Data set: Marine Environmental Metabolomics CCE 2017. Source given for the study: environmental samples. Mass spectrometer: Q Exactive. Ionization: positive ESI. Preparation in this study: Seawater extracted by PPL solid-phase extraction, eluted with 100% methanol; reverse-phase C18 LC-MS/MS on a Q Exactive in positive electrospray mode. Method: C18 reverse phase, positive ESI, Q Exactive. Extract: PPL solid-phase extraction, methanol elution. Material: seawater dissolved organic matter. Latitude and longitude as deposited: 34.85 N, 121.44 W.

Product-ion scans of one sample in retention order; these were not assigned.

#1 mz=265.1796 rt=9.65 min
* 95.0493 -> 31
* 107.0856 -> 18
* 121.0650 -> 20
* 121.1015 -> 18
* 135.0804 -> 22
* 145.1012 -> 23
* 149.0962 -> 21
* 173.0967 -> 20
* 173.1328 -> 29
* 177.0915 -> 25
* 191.1069 -> 19
* 205.1226 -> 26
* 205.1593 -> 27
* 219.1746 -> 37
* 233.1187 -> 21
* 233.1538 -> 100
* 247.1698 -> 53
* 265.1800 -> 99

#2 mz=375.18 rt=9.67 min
* 81.0702 -> 9
* 95.0855 -> 9
* 109.1013 -> 9
* 119.0857 -> 10
* 121.1013 -> 8
* 131.0854 -> 8
* 133.1013 -> 9
* 143.0858 -> 8
* 145.1013 -> 8
* 161.0964 -> 8
* 255.1383 -> 8
* 269.1539 -> 9
* 315.1575 -> 23
* 315.1953 -> 9
* 343.1536 -> 16
* 343.1913 -> 12
* 357.2071 -> 13
* 375.1781 -> 100

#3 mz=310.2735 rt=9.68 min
* 79.0546 -> 14
* 81.0701 -> 100
* 86.0602 -> 50
* 91.0543 -> 14
* 93.0700 -> 21
* 95.0856 -> 56
* 105.0702 -> 18
* 107.0856 -> 18
* 109.1013 -> 26
* 119.0855 -> 15
* 121.1016 -> 18
* 123.1170 -> 18
* 133.1013 -> 16
* 135.1167 -> 14
* 145.1012 -> 16
* 179.1796 -> 16
* 274.2522 -> 14
* 292.2634 -> 65

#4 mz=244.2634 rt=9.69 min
* 83.0857 -> 13
* 97.1013 -> 7
* 226.2533 -> 100
* 244.2636 -> 13

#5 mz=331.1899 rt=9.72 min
* 79.0545 -> 22
* 81.0701 -> 32
* 84.0809 -> 25
* 91.0543 -> 24
* 93.0700 -> 25
* 95.0856 -> 24
* 105.0700 -> 37
* 107.0856 -> 25
* 119.0857 -> 30
* 131.0857 -> 27
* 133.1012 -> 21
* 145.1012 -> 25
* 173.1327 -> 20
* 183.1168 -> 18
* 271.1693 -> 25
* 285.1849 -> 23
* 313.1792 -> 31
* 331.1899 -> 100

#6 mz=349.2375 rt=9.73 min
* 93.0700 -> 23
* 105.0699 -> 22
* 119.0856 -> 28
* 121.1012 -> 21
* 131.0856 -> 30
* 133.1013 -> 30
* 145.1013 -> 30
* 147.1169 -> 20
* 159.1170 -> 34
* 173.1326 -> 40
* 175.1482 -> 20
* 183.1169 -> 20
* 213.1640 -> 24
* 215.1797 -> 100
* 229.1952 -> 53
* 239.1795 -> 58
* 257.1900 -> 93
* 349.2384 -> 44

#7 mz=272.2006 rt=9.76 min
* 81.0700 -> 2
* 86.0962 -> 3
* 86.8696 -> 1
* 91.0546 -> 1
* 119.0856 -> 1
* 120.0886 -> 2
* 123.0803 -> 2
* 147.1172 -> 2
* 171.1164 -> 2
* 172.1198 -> 2
* 174.1279 -> 18
* 197.1313 -> 2
* 199.1355 -> 13
* 212.1510 -> 2
* 214.1595 -> 24
* 215.1664 -> 4
* 272.2004 -> 100

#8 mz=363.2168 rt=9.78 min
* 79.0545 -> 42
* 81.0701 -> 44
* 91.0542 -> 46
* 93.0699 -> 49
* 95.0856 -> 51
* 105.0700 -> 79
* 107.0855 -> 42
* 119.0856 -> 52
* 131.0857 -> 50
* 133.1013 -> 79
* 143.0856 -> 64
* 145.1011 -> 42
* 157.1012 -> 42
* 185.1327 -> 65
* 267.1741 -> 59
* 285.1844 -> 70
* 313.1791 -> 74
* 363.2159 -> 100

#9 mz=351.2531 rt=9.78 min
* 81.0700 -> 47
* 93.0700 -> 60
* 95.0856 -> 62
* 105.0700 -> 47
* 107.0856 -> 49
* 109.1013 -> 48
* 119.0856 -> 67
* 121.1012 -> 72
* 133.1014 -> 57
* 145.1014 -> 51
* 147.1168 -> 49
* 159.1173 -> 54
* 161.1326 -> 91
* 171.1169 -> 47
* 175.1486 -> 66
* 241.1954 -> 68
* 259.2057 -> 100
* 351.2534 -> 72

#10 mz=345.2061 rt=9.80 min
* 81.0701 -> 16
* 95.0856 -> 22
* 97.0649 -> 20
* 107.0856 -> 17
* 109.0649 -> 24
* 119.0857 -> 19
* 121.1010 -> 15
* 129.0914 -> 20
* 133.1009 -> 16
* 157.1015 -> 23
* 171.1177 -> 17
* 175.1118 -> 26
* 285.1534 -> 20
* 285.1846 -> 20
* 299.2003 -> 15
* 313.1793 -> 30
* 327.1951 -> 25
* 345.2061 -> 100

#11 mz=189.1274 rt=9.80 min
* 119.0857 -> 3
* 133.1013 -> 2
* 143.0857 -> 4
* 145.1013 -> 13
* 147.0806 -> 3
* 147.1169 -> 4
* 156.0936 -> 30
* 159.1171 -> 18
* 171.1170 -> 77
* 174.1041 -> 5
* 189.1275 -> 100

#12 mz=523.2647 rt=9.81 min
* 104.1070 -> 5
* 117.0547 -> 50
* 139.0367 -> 7
* 176.9925 -> 10
* 195.0031 -> 100
* 311.2573 -> 12
* 329.2693 -> 4
* 333.2402 -> 5
* 351.2511 -> 6
* 369.2616 -> 6
* 523.2643 -> 73

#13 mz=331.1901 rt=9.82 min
* 81.0701 -> 20
* 91.0541 -> 14
* 93.0700 -> 18
* 95.0856 -> 22
* 105.0700 -> 19
* 107.0858 -> 18
* 119.0856 -> 17
* 131.0856 -> 18
* 133.1015 -> 16
* 145.1012 -> 16
* 157.1014 -> 17
* 159.1167 -> 16
* 169.1011 -> 14
* 171.1170 -> 16
* 173.1330 -> 16
* 271.1693 -> 19
* 313.1794 -> 27
* 331.1893 -> 100

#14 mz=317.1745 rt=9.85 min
* 95.0856 -> 10
* 107.0855 -> 15
* 109.1013 -> 13
* 119.0858 -> 11
* 121.1014 -> 10
* 133.1014 -> 14
* 145.1014 -> 12
* 171.1180 -> 10
* 197.1333 -> 10
* 225.1281 -> 10
* 239.1437 -> 12
* 243.1382 -> 12
* 257.1539 -> 14
* 271.1697 -> 11
* 285.1485 -> 18
* 299.1640 -> 13
* 299.2006 -> 19
* 317.1736 -> 100

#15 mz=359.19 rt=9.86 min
* 81.0701 -> 57
* 91.0543 -> 62
* 93.0700 -> 82
* 95.0856 -> 95
* 105.0702 -> 91
* 107.0859 -> 62
* 109.0650 -> 62
* 119.0857 -> 100
* 121.1014 -> 64
* 131.0860 -> 71
* 133.1016 -> 75
* 145.1013 -> 62
* 171.1171 -> 63
* 225.1278 -> 58
* 281.1537 -> 59
* 299.1633 -> 90
* 327.1592 -> 79
* 341.2126 -> 63

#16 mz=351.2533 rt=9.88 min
* 81.0701 -> 80
* 93.0701 -> 80
* 95.0855 -> 70
* 105.0700 -> 80
* 107.0856 -> 74
* 109.0650 -> 56
* 109.1014 -> 75
* 119.0857 -> 81
* 121.1012 -> 74
* 133.1015 -> 85
* 145.1013 -> 56
* 147.1177 -> 65
* 157.1013 -> 60
* 159.1171 -> 56
* 161.1327 -> 100
* 171.1180 -> 65
* 241.1953 -> 60
* 259.2060 -> 96

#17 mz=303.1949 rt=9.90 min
* 81.0702 -> 12
* 95.0856 -> 15
* 105.0701 -> 11
* 107.0858 -> 12
* 109.1014 -> 13
* 119.0858 -> 15
* 123.0803 -> 13
* 133.1011 -> 16
* 145.1010 -> 11
* 149.0599 -> 43
* 151.0754 -> 12
* 159.1171 -> 13
* 173.1326 -> 38
* 189.1278 -> 11
* 233.1538 -> 15
* 243.1383 -> 18
* 285.1846 -> 26
* 303.1950 -> 100

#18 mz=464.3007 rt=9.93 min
* 84.0810 -> 15
* 106.0500 -> 7
* 107.0857 -> 8
* 109.1013 -> 15
* 121.1014 -> 10
* 135.1169 -> 13
* 138.1278 -> 11
* 151.1120 -> 14
* 159.1171 -> 9
* 171.1168 -> 10
* 185.1326 -> 8
* 241.1960 -> 7
* 300.2682 -> 100
* 302.2839 -> 25
* 346.2390 -> 12
* 364.2484 -> 6
* 428.2790 -> 28
* 446.2902 -> 19

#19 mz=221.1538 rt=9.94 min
* 91.0542 -> 7
* 105.0701 -> 15
* 107.0857 -> 7
* 109.0647 -> 6
* 119.0857 -> 29
* 121.1012 -> 8
* 133.1013 -> 23
* 147.0804 -> 10
* 147.1167 -> 12
* 161.0963 -> 26
* 161.1326 -> 21
* 163.0754 -> 7
* 165.0911 -> 8
* 175.1482 -> 12
* 189.1277 -> 14
* 203.1066 -> 6
* 203.1430 -> 9
* 221.1539 -> 100

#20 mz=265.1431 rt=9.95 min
* 95.0854 -> 8
* 119.0858 -> 7
* 121.1015 -> 7
* 133.1016 -> 6
* 135.0800 -> 8
* 145.1012 -> 10
* 159.1169 -> 9
* 163.1118 -> 9
* 173.1328 -> 8
* 177.1274 -> 6
* 187.1479 -> 8
* 191.1068 -> 100
* 191.1422 -> 7
* 205.1225 -> 15
* 205.1593 -> 10
* 233.1178 -> 11
* 233.1537 -> 20
* 265.1406 -> 12

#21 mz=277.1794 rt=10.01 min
* 137.0597 -> 5
* 147.0441 -> 81
* 165.0548 -> 100
* 203.1067 -> 21
* 221.1175 -> 49
* 259.1692 -> 6
* 277.1795 -> 5

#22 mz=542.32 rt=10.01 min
* 81.0701 -> 3
* 86.0965 -> 15
* 104.1071 -> 100
* 146.9819 -> 19
* 184.0734 -> 15
* 337.2740 -> 5
* 439.2843 -> 3
* 455.2774 -> 5
* 483.2486 -> 64

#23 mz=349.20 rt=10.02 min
* 81.0701 -> 17
* 93.0699 -> 20
* 95.0855 -> 26
* 105.0702 -> 17
* 107.0857 -> 25
* 109.1014 -> 18
* 119.0857 -> 19
* 121.1012 -> 17
* 133.1013 -> 22
* 145.1013 -> 15
* 157.1012 -> 15
* 159.1171 -> 17
* 175.1117 -> 16
* 243.1383 -> 15
* 257.1530 -> 17
* 313.1779 -> 27
* 317.1746 -> 18
* 349.1989 -> 100

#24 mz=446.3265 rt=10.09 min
* 98.0965 -> 100
* 210.1492 -> 28
* 228.1598 -> 16
* 410.3061 -> 11
* 428.3168 -> 39
* 446.3265 -> 75

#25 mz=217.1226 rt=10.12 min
* 105.0699 -> 10
* 119.0858 -> 13
* 125.0961 -> 10
* 133.1012 -> 10
* 143.0856 -> 12
* 147.1169 -> 10
* 156.0938 -> 9
* 157.1013 -> 26
* 159.1172 -> 9
* 161.0962 -> 21
* 171.1169 -> 46
* 173.1329 -> 13
* 175.1120 -> 21
* 181.0495 -> 9
* 189.1276 -> 22
* 199.1480 -> 12
* 202.0990 -> 39
* 217.1228 -> 100

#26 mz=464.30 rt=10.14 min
* 95.0857 -> 26
* 106.0503 -> 29
* 107.0858 -> 39
* 109.1014 -> 54
* 112.0504 -> 40
* 119.0858 -> 23
* 121.1013 -> 37
* 133.1014 -> 29
* 135.1169 -> 49
* 145.1017 -> 25
* 151.1121 -> 29
* 159.1171 -> 37
* 171.1167 -> 23
* 185.1321 -> 35
* 346.2389 -> 23
* 428.2805 -> 72
* 446.2915 -> 100
* 464.3017 -> 55

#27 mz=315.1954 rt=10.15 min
* 81.0700 -> 6
* 95.0856 -> 6
* 119.0857 -> 6
* 131.0855 -> 7
* 133.1014 -> 5
* 147.0805 -> 6
* 171.1169 -> 7
* 173.1325 -> 6
* 187.1119 -> 82
* 195.1170 -> 6
* 199.1119 -> 11
* 209.1328 -> 6
* 213.1279 -> 9
* 227.1434 -> 9
* 229.1952 -> 34
* 269.1910 -> 11
* 297.1845 -> 33
* 315.1948 -> 100

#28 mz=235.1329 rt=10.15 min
* 95.0855 -> 4
* 105.0700 -> 3
* 119.0857 -> 5
* 133.0648 -> 4
* 133.1011 -> 4
* 147.0805 -> 5
* 147.1169 -> 5
* 175.0755 -> 13
* 175.1118 -> 7
* 175.1481 -> 4
* 179.0704 -> 6
* 188.0833 -> 4
* 189.1276 -> 4
* 217.1227 -> 100
* 235.1329 -> 40

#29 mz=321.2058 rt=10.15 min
* 81.0701 -> 15
* 93.0700 -> 15
* 95.0859 -> 10
* 97.0285 -> 21
* 105.0700 -> 9
* 107.0856 -> 16
* 109.0649 -> 9
* 109.1016 -> 10
* 119.0857 -> 13
* 121.1012 -> 14
* 133.1012 -> 11
* 145.1016 -> 9
* 149.1328 -> 20
* 191.1436 -> 30
* 219.1383 -> 72
* 261.1486 -> 16
* 289.1793 -> 21
* 321.2093 -> 100

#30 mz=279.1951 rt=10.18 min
* 93.0700 -> 13
* 95.0855 -> 15
* 107.0856 -> 17
* 109.1013 -> 15
* 145.1013 -> 26
* 149.0236 -> 20
* 159.1167 -> 24
* 163.1118 -> 19
* 187.1126 -> 15
* 191.1065 -> 14
* 201.1640 -> 31
* 205.1225 -> 100
* 219.1388 -> 30
* 219.1745 -> 65
* 229.1588 -> 16
* 247.1329 -> 36
* 247.1693 -> 86
* 279.1955 -> 36

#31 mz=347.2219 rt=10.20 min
* 81.0701 -> 47
* 93.0700 -> 31
* 95.0857 -> 30
* 105.0700 -> 40
* 107.0855 -> 45
* 109.1012 -> 29
* 119.0858 -> 38
* 121.1013 -> 33
* 131.0855 -> 35
* 133.1010 -> 32
* 143.0854 -> 29
* 145.1014 -> 35
* 157.1016 -> 32
* 177.0910 -> 34
* 255.1742 -> 89
* 287.1999 -> 44
* 315.1954 -> 36
* 347.2218 -> 100

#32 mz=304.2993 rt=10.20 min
* 84.0808 -> 1
* 91.0543 -> 41
* 212.2374 -> 22
* 304.2994 -> 100

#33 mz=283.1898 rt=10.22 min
* 81.0700 -> 36
* 93.0699 -> 54
* 95.0856 -> 37
* 107.0857 -> 45
* 109.1012 -> 51
* 119.0856 -> 23
* 121.0649 -> 43
* 121.1013 -> 35
* 149.1326 -> 92
* 159.1170 -> 29
* 163.1484 -> 62
* 173.1327 -> 100
* 177.1275 -> 24
* 191.1431 -> 36
* 205.1590 -> 65
* 233.1538 -> 24
* 251.1642 -> 35
* 265.1801 -> 24

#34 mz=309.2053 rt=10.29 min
* 83.0857 -> 3
* 85.0285 -> 85
* 87.0442 -> 13
* 115.0391 -> 89
* 119.0857 -> 3
* 133.0648 -> 3
* 133.1011 -> 8
* 137.0598 -> 4
* 161.0964 -> 10
* 165.0548 -> 10
* 175.1119 -> 33
* 179.1071 -> 4
* 193.1225 -> 17
* 203.1066 -> 12
* 221.1175 -> 100
* 253.1433 -> 19
* 277.1799 -> 5
* 309.2066 -> 12

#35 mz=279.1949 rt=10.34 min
* 119.0856 -> 4
* 131.0856 -> 4
* 145.1013 -> 20
* 159.1170 -> 19
* 191.1067 -> 14
* 201.1638 -> 23
* 205.1225 -> 8
* 219.1744 -> 6
* 247.1693 -> 100
* 279.1961 -> 5

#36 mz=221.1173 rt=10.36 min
* 133.1013 -> 4
* 137.0598 -> 12
* 161.0963 -> 100
* 165.0548 -> 67
* 175.1119 -> 22
* 179.1068 -> 59
* 193.1224 -> 4
* 203.1067 -> 19
* 221.1175 -> 57

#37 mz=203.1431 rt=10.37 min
* 119.0856 -> 2
* 143.0855 -> 1
* 156.0934 -> 1
* 157.1013 -> 5
* 159.1169 -> 1
* 161.0962 -> 3
* 161.1325 -> 2
* 170.1091 -> 12
* 185.1326 -> 28
* 203.1432 -> 100

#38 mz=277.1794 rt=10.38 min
* 95.0856 -> 7
* 109.1012 -> 7
* 123.0806 -> 6
* 133.1014 -> 6
* 149.0960 -> 8
* 151.1118 -> 11
* 161.0603 -> 5
* 161.0963 -> 100
* 163.0755 -> 7
* 165.0548 -> 25
* 175.1120 -> 25
* 179.1067 -> 15
* 203.1067 -> 69
* 217.1589 -> 6
* 219.1383 -> 10
* 221.1175 -> 57
* 259.2048 -> 7
* 277.1794 -> 14

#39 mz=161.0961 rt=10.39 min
* 91.0542 -> 11
* 93.0697 -> 2
* 105.0700 -> 31
* 115.0549 -> 1
* 117.0698 -> 2
* 119.0857 -> 17
* 121.0652 -> 2
* 128.0619 -> 2
* 131.0856 -> 3
* 133.0650 -> 3
* 133.1012 -> 28
* 143.0860 -> 2
* 146.0729 -> 5
* 161.0963 -> 100

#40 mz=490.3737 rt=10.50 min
* 86.0965 -> 3
* 104.1070 -> 97
* 106.0499 -> 5
* 116.0343 -> 4
* 132.1020 -> 20
* 176.0556 -> 5
* 490.3741 -> 100

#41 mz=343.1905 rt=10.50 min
* 81.0700 -> 3
* 95.0857 -> 4
* 101.0599 -> 16
* 105.0337 -> 5
* 107.0857 -> 4
* 119.0857 -> 3
* 129.0547 -> 95
* 131.0858 -> 4
* 133.1012 -> 4
* 135.0802 -> 4
* 157.1014 -> 3
* 163.0756 -> 6
* 241.1225 -> 97
* 311.1638 -> 100
* 343.1887 -> 12

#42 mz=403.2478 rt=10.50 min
* 91.0542 -> 20
* 95.0856 -> 75
* 105.0699 -> 25
* 107.0854 -> 36
* 109.1012 -> 29
* 119.0855 -> 28
* 121.1016 -> 26
* 131.0857 -> 21
* 133.1013 -> 100
* 137.0963 -> 31
* 149.0962 -> 23
* 151.0756 -> 21
* 161.1327 -> 56
* 169.0864 -> 37
* 177.0913 -> 20
* 367.1885 -> 25
* 385.2365 -> 25
* 403.2460 -> 77

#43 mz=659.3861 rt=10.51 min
* 109.0988 -> 11
* 119.0830 -> 17
* 121.0985 -> 12
* 133.0985 -> 12
* 143.0828 -> 12
* 145.0984 -> 14
* 151.0726 -> 11
* 157.0983 -> 20
* 165.0881 -> 17
* 169.0983 -> 11
* 171.1139 -> 17
* 173.1296 -> 16
* 183.1138 -> 12
* 197.1292 -> 13
* 203.1399 -> 18
* 221.1508 -> 24
* 567.3242 -> 100
* 659.3879 -> 43

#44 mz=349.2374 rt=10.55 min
* 81.0702 -> 32
* 93.0699 -> 19
* 95.0857 -> 23
* 105.0700 -> 20
* 107.0858 -> 25
* 109.1010 -> 38
* 119.0858 -> 27
* 121.1013 -> 19
* 131.0857 -> 22
* 133.1015 -> 29
* 145.1013 -> 23
* 147.1170 -> 24
* 149.0963 -> 18
* 159.1171 -> 27
* 165.0916 -> 16
* 171.1169 -> 23
* 173.1328 -> 18
* 349.2357 -> 100

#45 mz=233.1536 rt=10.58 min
* 95.0856 -> 2
* 105.0699 -> 1
* 107.0491 -> 3
* 107.0854 -> 2
* 109.0284 -> 2
* 117.0699 -> 1
* 131.0860 -> 3
* 145.1012 -> 4
* 149.0963 -> 4
* 159.0804 -> 1
* 159.1173 -> 4
* 173.0966 -> 3
* 173.1326 -> 6
* 177.0912 -> 11
* 187.1479 -> 2
* 215.1438 -> 1
* 215.1802 -> 3
* 233.1538 -> 100

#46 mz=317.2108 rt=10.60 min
* 81.0701 -> 20
* 93.0701 -> 22
* 95.0857 -> 23
* 105.0699 -> 21
* 107.0856 -> 32
* 109.1013 -> 19
* 119.0856 -> 23
* 121.1010 -> 26
* 133.1007 -> 25
* 145.1014 -> 20
* 147.1170 -> 19
* 183.1173 -> 16
* 243.1379 -> 19
* 257.1540 -> 16
* 257.1900 -> 19
* 285.1848 -> 30
* 299.2002 -> 33
* 317.2106 -> 100

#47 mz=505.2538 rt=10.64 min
* 83.0857 -> 7
* 97.1013 -> 7
* 176.9925 -> 40
* 195.0031 -> 80
* 269.0397 -> 4
* 311.2576 -> 36
* 351.2511 -> 5
* 413.2066 -> 16
* 431.2160 -> 4
* 487.2427 -> 11
* 505.2528 -> 100

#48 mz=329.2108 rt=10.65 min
* 79.0544 -> 16
* 81.0700 -> 16
* 91.0543 -> 23
* 93.0699 -> 18
* 95.0855 -> 19
* 105.0700 -> 35
* 107.0855 -> 16
* 119.0854 -> 18
* 131.0857 -> 33
* 133.1013 -> 45
* 143.0855 -> 17
* 149.0963 -> 30
* 177.0913 -> 22
* 183.1171 -> 18
* 228.1147 -> 29
* 269.1898 -> 27
* 297.1844 -> 100
* 329.2101 -> 73

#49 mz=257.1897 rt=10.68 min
* 95.0856 -> 20
* 105.0699 -> 19
* 107.0856 -> 13
* 119.0856 -> 11
* 123.0805 -> 23
* 131.0856 -> 49
* 133.1012 -> 36
* 135.1169 -> 43
* 145.1013 -> 34
* 159.1170 -> 16
* 161.1326 -> 28
* 171.1169 -> 17
* 173.1326 -> 100
* 183.1170 -> 14
* 187.1482 -> 13
* 201.1275 -> 16
* 215.1797 -> 26
* 257.1900 -> 53

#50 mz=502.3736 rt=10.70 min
* 85.1013 -> 20
* 87.0442 -> 8
* 89.0598 -> 100
* 93.0697 -> 8
* 121.0650 -> 57
* 133.0860 -> 76
* 147.0807 -> 16
* 149.0964 -> 9
* 165.0911 -> 44
* 177.1127 -> 25
* 209.1174 -> 13
* 247.2057 -> 23
* 291.2319 -> 49
* 335.2575 -> 8
* 359.2072 -> 53
* 447.3482 -> 8
* 485.3487 -> 39
* 502.3669 -> 12

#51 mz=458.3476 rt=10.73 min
* 85.1015 -> 23
* 89.0598 -> 81
* 93.0701 -> 15
* 107.0857 -> 8
* 109.1011 -> 8
* 121.0649 -> 76
* 133.0861 -> 67
* 135.0804 -> 8
* 147.0803 -> 16
* 149.0963 -> 12
* 163.1116 -> 9
* 165.0910 -> 50
* 177.1124 -> 11
* 209.1172 -> 23
* 247.2059 -> 12
* 291.2313 -> 24
* 315.1802 -> 100
* 441.3200 -> 32

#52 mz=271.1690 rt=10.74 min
* 85.0286 -> 5
* 95.0857 -> 5
* 107.0855 -> 4
* 109.0650 -> 5
* 109.1013 -> 5
* 119.0855 -> 4
* 121.1010 -> 5
* 125.0598 -> 11
* 133.1012 -> 6
* 149.0599 -> 32
* 159.1171 -> 5
* 173.1321 -> 6
* 187.1484 -> 6
* 211.1474 -> 5
* 213.1280 -> 5
* 215.1071 -> 5
* 229.1597 -> 4
* 271.1691 -> 100

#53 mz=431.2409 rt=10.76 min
* 81.0700 -> 70
* 93.0699 -> 66
* 95.0855 -> 100
* 107.0855 -> 95
* 109.1015 -> 96
* 119.0856 -> 88
* 121.1010 -> 73
* 123.0802 -> 38
* 133.1016 -> 84
* 135.0806 -> 63
* 145.1012 -> 64
* 147.1169 -> 38
* 157.1018 -> 40
* 171.1168 -> 37
* 173.1326 -> 68
* 395.2206 -> 80
* 399.2091 -> 52
* 413.2671 -> 42

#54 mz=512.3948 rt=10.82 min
* 81.0702 -> 9
* 107.0855 -> 11
* 109.1012 -> 10
* 125.0963 -> 14
* 127.1118 -> 9
* 128.1435 -> 21
* 135.0808 -> 9
* 135.1173 -> 9
* 142.1592 -> 36
* 154.1231 -> 19
* 170.1178 -> 100
* 186.1492 -> 62
* 202.1440 -> 37
* 203.1275 -> 13
* 279.2321 -> 35
* 311.2576 -> 14
* 370.2606 -> 11
* 512.3952 -> 22

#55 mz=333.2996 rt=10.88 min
* 85.1013 -> 62
* 89.0598 -> 100
* 99.1170 -> 4
* 104.9682 -> 3
* 107.0703 -> 10
* 122.9787 -> 4
* 133.0861 -> 20
* 133.1015 -> 3
* 151.0967 -> 57
* 301.2158 -> 4

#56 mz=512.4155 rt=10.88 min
* 81.0699 -> 3
* 85.1014 -> 17
* 87.0439 -> 3
* 89.0598 -> 100
* 95.0858 -> 3
* 97.1013 -> 7
* 107.0859 -> 5
* 109.1011 -> 3
* 133.0861 -> 66
* 156.1752 -> 4
* 170.1180 -> 14
* 177.1125 -> 22
* 213.2220 -> 3
* 257.2478 -> 10
* 301.2739 -> 7
* 327.2024 -> 13
* 447.3460 -> 3
* 495.3895 -> 22

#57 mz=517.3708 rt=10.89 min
* 81.0701 -> 6
* 93.0702 -> 8
* 95.0855 -> 13
* 107.0856 -> 14
* 109.1015 -> 9
* 111.0801 -> 8
* 115.0393 -> 7
* 119.0860 -> 9
* 121.1013 -> 10
* 133.1011 -> 12
* 145.1010 -> 12
* 159.1168 -> 9
* 173.1329 -> 7
* 177.0895 -> 6
* 193.1217 -> 6
* 237.9318 -> 6
* 427.8607 -> 7
* 517.3765 -> 100

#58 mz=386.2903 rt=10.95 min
* 81.0700 -> 10
* 83.0857 -> 9
* 84.0446 -> 34
* 95.0856 -> 14
* 97.1013 -> 9
* 98.0602 -> 20
* 109.1013 -> 7
* 111.1169 -> 5
* 116.0707 -> 57
* 144.0657 -> 100
* 158.0813 -> 30
* 159.0654 -> 6
* 176.0920 -> 64
* 301.2887 -> 4
* 319.2987 -> 8
* 336.3257 -> 12
* 368.3504 -> 10
* 386.2920 -> 10

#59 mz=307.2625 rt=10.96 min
* 81.0701 -> 74
* 83.0857 -> 67
* 93.0700 -> 24
* 95.0857 -> 95
* 97.1013 -> 38
* 107.0858 -> 39
* 109.1013 -> 100
* 121.1015 -> 39
* 123.1170 -> 51
* 135.1169 -> 42
* 137.1325 -> 29
* 149.1329 -> 37
* 159.1168 -> 20
* 163.1121 -> 24
* 207.2107 -> 44
* 261.2579 -> 35
* 289.2516 -> 36
* 307.2604 -> 33

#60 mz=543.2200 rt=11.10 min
* 207.1000 -> 3
* 439.2457 -> 4
* 471.2722 -> 100
* 507.2489 -> 53
* 543.2222 -> 33
